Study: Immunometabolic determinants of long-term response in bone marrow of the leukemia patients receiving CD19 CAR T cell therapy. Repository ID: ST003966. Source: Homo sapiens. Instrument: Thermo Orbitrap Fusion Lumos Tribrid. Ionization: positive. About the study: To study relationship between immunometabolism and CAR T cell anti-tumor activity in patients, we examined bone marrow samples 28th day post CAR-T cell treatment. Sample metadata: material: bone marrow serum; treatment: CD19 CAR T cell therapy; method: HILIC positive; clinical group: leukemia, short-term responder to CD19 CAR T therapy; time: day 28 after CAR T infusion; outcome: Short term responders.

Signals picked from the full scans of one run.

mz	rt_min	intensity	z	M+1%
137.0709	4.82	3.4e5	-	-
109.1012	4.82	2.6e5	-	-
395.2063	4.82	2.5e5	-	-
394.3525	4.82	1.9e5	-	-
113.0458	4.83	2.1e5	-	-
87.0441	4.83	2.1e5	-	-
196.1261	4.83	1.7e5	-	-
222.1491	4.83	1.7e5	-	-
337.1428	4.83	1.5e5	-	-
142.1226	4.83	1.5e5	-	-
186.9953	4.84	2.4e5	-	-
178.2891	4.85	8.2e5	-	-
80.0495	4.85	2.1e5	-	-
388.2539	4.85	2.1e5	-	-
272.1504	4.85	1.8e5	-	-
115.0753	4.85	1.6e5	-	-
108.0556	4.86	1.2e6	-	-
226.1803	4.86	9.9e5	1	18
126.1107	4.86	3.5e5	-	-
290.2692	4.86	2.6e5	-	-
163.0502	4.86	2.4e5	-	-
482.4049	4.86	2.1e5	-	-
372.3108	4.86	2.0e5	-	-
214.1801	4.86	1.7e5	-	-
212.1646	4.87	2.2e5	-	-
344.2280	4.87	2.2e5	-	-
148.1121	4.87	1.9e5	-	-
74.0600	4.88	7.8e5	-	-
305.2688	4.88	4.3e5	-	-
152.0473	4.88	3.0e5	-	-
150.1125	4.88	2.1e5	-	-
177.0910	4.88	2.1e5	-	-
292.2566	4.88	1.9e5	-	-
550.3862	4.89	1.7e5	-	-
369.2832	4.89	1.6e5	-	-
550.6286	4.90	1.7e5	-	-
296.1495	4.90	1.7e5	-	-
125.0709	4.91	1.8e6	-	-
102.1277	4.91	1.1e6	-	-
238.1439	4.91	1.1e6	-	-
220.1333	4.91	9.6e5	-	-
173.0710	4.91	5.1e5	-	-
258.2064	4.91	2.7e5	-	-
109.0760	4.91	2.1e5	-	-
253.1912	4.91	1.5e5	-	-
526.2924	4.92	6.8e5	-	-
503.2960	4.92	3.1e5	-	-
481.3483	4.92	2.6e5	-	-
172.1332	4.92	2.3e5	-	-
295.1373	4.92	2.3e5	-	-
354.3367	4.92	1.9e5	-	-
229.1992	4.92	1.8e5	-	-
176.1071	4.92	1.8e5	-	-
165.1386	4.92	1.8e5	-	-
257.3032	4.92	1.7e5	-	-
217.1047	4.93	5.1e5	-	-
268.9984	4.93	5.1e5	-	-
186.9946	4.93	4.0e5	-	-
104.9923	4.93	3.7e5	-	-
261.1308	4.93	1.8e5	-	-
143.0815	4.93	1.7e5	-	-
277.1546	4.94	1.8e5	-	-
122.0812	4.94	1.6e5	-	-
480.3446	4.95	8.5e5	-	-
368.2794	4.95	6.3e5	-	-
176.1282	4.95	3.4e5	-	-
527.3796	4.95	2.3e5	-	-
267.0838	4.95	2.2e5	-	-
153.1386	4.95	1.8e5	-	-
676.5465	4.95	1.8e5	-	-
102.1277	4.96	1.3e6	-	-
97.0396	4.96	7.0e5	-	-
161.0709	4.96	5.9e5	-	-
90.0549	4.96	2.9e5	-	-
106.0862	4.96	2.5e5	-	-
99.0917	4.96	1.9e5	-	-
230.1751	4.96	1.6e5	-	-
550.3864	4.97	2.4e5	-	-
369.2828	4.97	1.6e5	-	-
202.2165	4.98	8.9e5	1	16
496.4188	4.98	1.8e5	-	-
782.5686	4.98	1.7e5	-	-
124.0757	4.98	1.6e5	-	-
135.0440	4.99	2.2e5	-	-
502.3286	4.99	1.8e5	-	-
568.3393	5.00	7.2e5	1	35
335.2793	5.00	5.7e5	-	-
517.3307	5.00	5.0e5	-	-
179.1179	5.00	3.0e5	-	-
194.1652	5.00	1.5e5	-	-
256.2999	5.01	6.2e5	-	-
299.1619	5.01	3.0e5	-	-
571.3580	5.01	1.5e5	-	-
81.0447	5.02	9.2e5	-	-
230.2481	5.02	2.0e5	-	-
705.5817	5.03	1.7e5	-	-
108.0556	5.04	1.2e6	-	-
139.1230	5.04	1.2e6	-	-
291.2532	5.04	8.2e5	-	-
511.3585	5.04	7.9e5	1	29
322.2953	5.04	4.1e5	-	-
177.1387	5.04	4.0e5	-	-
482.2932	5.04	3.3e5	-	-
510.3905	5.04	2.8e5	-	-
548.3691	5.04	2.6e5	-	-
102.1277	5.05	1.5e6	1	11
122.0964	5.05	1.2e6	-	-
274.2741	5.05	5.0e5	-	-
191.1543	5.05	2.8e5	-	-
242.2844	5.05	2.4e5	-	-
339.2893	5.05	2.0e5	-	-
483.2965	5.05	1.8e5	-	-
461.2073	5.05	1.7e5	-	-
167.1543	5.05	1.6e5	-	-
500.3038	5.06	7.2e5	1	25
75.0998	5.06	5.6e5	-	-
74.0982	5.06	2.6e5	-	-
200.2373	5.06	2.2e5	-	-
302.2151	5.06	2.1e5	-	-
112.0505	5.07	3.0e5	-	-
527.2957	5.07	2.6e5	-	-
454.3889	5.07	2.3e5	-	-
504.3425	5.07	1.9e5	-	-
81.0447	5.08	8.3e5	-	-
438.3788	5.08	1.9e5	-	-
197.1284	5.08	1.8e5	-	-
547.3580	5.09	8.4e5	-	-
191.0703	5.09	2.5e5	-	-
506.3599	5.09	2.1e5	-	-
481.3119	5.10	4.5e5	-	-
219.1745	5.10	3.0e5	-	-
448.3420	5.10	2.5e5	-	-
345.2829	5.10	2.3e5	-	-
676.5464	5.10	2.3e5	-	-
504.3077	5.10	2.3e5	-	-
214.2530	5.10	2.1e5	-	-
100.1121	5.10	1.8e5	-	-
134.0964	5.10	1.6e5	-	-
428.3732	5.11	1.5e6	1	30
226.0824	5.11	6.0e5	-	-
450.3573	5.11	2.5e5	-	-
213.1134	5.12	2.7e5	-	-
366.2637	5.12	1.9e5	-	-
261.1312	5.13	2.5e5	-	-
192.1747	5.14	3.2e5	-	-
224.1759	5.14	2.4e5	-	-
594.3757	5.14	2.4e5	-	-
130.1590	5.15	1.2e6	-	-
414.3579	5.15	4.5e5	-	-
502.3274	5.15	2.1e5	-	-
87.0917	5.15	1.8e5	-	-
218.2115	5.15	1.8e5	-	-
194.1652	5.15	1.6e5	-	-
242.2228	5.16	4.0e5	-	-
111.0917	5.16	3.7e5	-	-
246.2428	5.16	1.6e5	-	-
178.2909	5.17	6.3e5	-	-
292.2567	5.17	1.9e5	-	-
422.3266	5.18	5.2e5	-	-
167.0757	5.18	1.8e5	-	-
336.1914	5.18	1.5e5	-	-
104.9923	5.19	2.6e5	-	-
174.1026	5.20	5.7e5	-	-
799.6678	5.20	4.5e5	-	-
182.1904	5.20	1.6e5	-	-
785.6523	5.21	1.7e6	1	53
496.3947	5.21	3.3e5	-	-
157.1699	5.21	2.5e5	-	-
121.0841	5.21	1.9e5	-	-
773.6517	5.21	1.8e5	-	-
664.4574	5.21	1.7e5	-	-
783.6357	5.22	4.5e5	1	41
384.3107	5.22	2.4e5	-	-
394.2951	5.23	9.2e5	1	31
396.3108	5.23	9.0e5	1	29
496.2970	5.23	8.9e5	-	-
759.6353	5.23	7.7e5	1	50
386.3264	5.23	2.6e5	-	-
277.1912	5.23	2.6e5	-	-
534.2954	5.23	2.0e5	-	-
100.1121	5.23	1.7e5	-	-
757.6210	5.24	1.3e6	1	51
358.2953	5.24	4.2e5	-	-
509.3427	5.24	2.2e5	-	-
261.1309	5.24	1.8e5	-	-
755.6052	5.25	2.1e5	-	-
277.1546	5.25	2.0e5	-	-
731.6043	5.26	1.8e6	1	49
178.2897	5.26	9.4e5	-	-
727.5743	5.26	8.3e5	1	42
478.3287	5.26	5.9e5	-	-
392.2797	5.26	5.1e5	-	-
496.2847	5.27	3.1e5	-	-
496.4192	5.27	2.2e5	-	-
97.0760	5.27	7.2e5	-	-
717.5899	5.27	5.6e5	1	52
715.5748	5.27	3.5e5	-	-
265.1555	5.27	1.7e5	-	-
206.1401	5.27	1.5e5	-	-
554.3926	5.28	7.2e5	1	42
